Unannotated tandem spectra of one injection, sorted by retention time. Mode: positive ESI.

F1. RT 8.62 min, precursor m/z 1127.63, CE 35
DOMINANT [> 50 %]	1109.81
MAJOR [15–50 %]	393.92; 1003.38

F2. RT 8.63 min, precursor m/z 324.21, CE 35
DOMINANT [> 50 %]	269.23
MAJOR [15–50 %]	268.18
MINOR [4–15 %]	213.22
TRACE [≤ 4 %]	289.10; 320.05

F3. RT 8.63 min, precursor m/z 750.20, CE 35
DOMINANT [> 50 %]	268.94; 747.12

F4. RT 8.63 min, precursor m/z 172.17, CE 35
DOMINANT [> 50 %]	166.14
MAJOR [15–50 %]	130.95
TRACE [≤ 4 %]	129.10; 151.39; 153.85; 159.93

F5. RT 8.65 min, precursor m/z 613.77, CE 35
DOMINANT [> 50 %]	505.68; 565.55; 568.39; 583.63
MAJOR [15–50 %]	256.81; 504.57; 525.12; 534.29; 570.93; 595.06

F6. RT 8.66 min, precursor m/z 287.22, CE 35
DOMINANT [> 50 %]	245.66
MAJOR [15–50 %]	167.16; 174.89; 178.46; 198.90; 213.17; 227.07; 228.35; 270.77

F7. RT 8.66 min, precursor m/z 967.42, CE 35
DOMINANT [> 50 %]	950.16

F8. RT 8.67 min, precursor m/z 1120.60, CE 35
DOMINANT [> 50 %]	435.83; 596.53; 889.98

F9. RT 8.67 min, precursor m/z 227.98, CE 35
DOMINANT [> 50 %]	186.85
MINOR [4–15 %]	191.15; 199.94; 204.74; 210.04
TRACE [≤ 4 %]	209.15

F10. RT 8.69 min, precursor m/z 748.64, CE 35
DOMINANT [> 50 %]	710.06

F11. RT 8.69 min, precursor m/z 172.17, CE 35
DOMINANT [> 50 %]	130.88; 166.17
MINOR [4–15 %]	112.97; 154.02; 166.95
TRACE [≤ 4 %]	150.97; 152.00

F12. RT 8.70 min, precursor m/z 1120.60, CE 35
DOMINANT [> 50 %]	1070.27

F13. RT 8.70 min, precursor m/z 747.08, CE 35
DOMINANT [> 50 %]	638.93; 692.94; 715.01
MAJOR [15–50 %]	552.20; 738.28

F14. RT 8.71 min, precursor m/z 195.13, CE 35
DOMINANT [> 50 %]	186.60
MAJOR [15–50 %]	177.72
MINOR [4–15 %]	138.09; 146.99; 187.23
TRACE [≤ 4 %]	169.15; 172.68

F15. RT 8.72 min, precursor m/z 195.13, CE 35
DOMINANT [> 50 %]	186.66
MAJOR [15–50 %]	177.79
MINOR [4–15 %]	129.15; 137.96; 147.05; 172.60

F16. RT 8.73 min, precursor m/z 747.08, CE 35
DOMINANT [> 50 %]	626.86
MAJOR [15–50 %]	738.16; 739.20

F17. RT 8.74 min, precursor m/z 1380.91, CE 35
DOMINANT [> 50 %]	1202.77
MINOR [4–15 %]	444.75

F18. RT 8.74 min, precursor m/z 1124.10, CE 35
DOMINANT [> 50 %]	656.60; 804.85; 990.15; 1092.72
MAJOR [15–50 %]	320.06; 892.28; 993.20; 1114.90

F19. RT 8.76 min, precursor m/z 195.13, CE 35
DOMINANT [> 50 %]	186.62
MAJOR [15–50 %]	177.74
MINOR [4–15 %]	147.08; 169.25
TRACE [≤ 4 %]	138.00; 156.66; 172.49

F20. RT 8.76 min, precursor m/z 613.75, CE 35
DOMINANT [> 50 %]	531.31; 568.17
MAJOR [15–50 %]	300.99; 357.24; 523.25; 591.18; 595.16

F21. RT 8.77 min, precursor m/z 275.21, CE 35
DOMINANT [> 50 %]	257.22
MAJOR [15–50 %]	129.07; 147.06
MINOR [4–15 %]	130.14; 239.15; 240.30; 258.25

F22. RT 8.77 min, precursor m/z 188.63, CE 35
DOMINANT [> 50 %]	180.09

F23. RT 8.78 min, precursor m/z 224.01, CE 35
DOMINANT [> 50 %]	182.95
MAJOR [15–50 %]	207.05; 215.19; 217.82
MINOR [4–15 %]	177.93; 193.99; 200.68; 202.28; 204.00; 206.09; 208.16
TRACE [≤ 4 %]	130.27; 159.30

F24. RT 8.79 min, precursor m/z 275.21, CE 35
DOMINANT [> 50 %]	257.21
MAJOR [15–50 %]	129.02; 147.10
MINOR [4–15 %]	229.75; 239.29; 240.22; 258.12
TRACE [≤ 4 %]	266.30

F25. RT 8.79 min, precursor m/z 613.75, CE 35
DOMINANT [> 50 %]	521.12; 581.54

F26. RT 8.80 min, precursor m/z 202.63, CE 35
DOMINANT [> 50 %]	194.02
MINOR [4–15 %]	194.67

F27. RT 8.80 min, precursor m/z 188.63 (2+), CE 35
DOMINANT [> 50 %]	180.07

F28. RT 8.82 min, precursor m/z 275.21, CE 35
DOMINANT [> 50 %]	257.18
MAJOR [15–50 %]	129.02; 147.00
MINOR [4–15 %]	130.04; 239.73; 258.19
TRACE [≤ 4 %]	83.83; 240.38

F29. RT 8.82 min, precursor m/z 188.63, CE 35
DOMINANT [> 50 %]	180.07

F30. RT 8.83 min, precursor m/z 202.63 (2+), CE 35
DOMINANT [> 50 %]	194.04

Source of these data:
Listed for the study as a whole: food metagenome, blank sample
Acquired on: LTQ-FT (Thermo Fisher Scientific)
Sample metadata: food: Cheese (Parmesan); organism: food metagenome
Study: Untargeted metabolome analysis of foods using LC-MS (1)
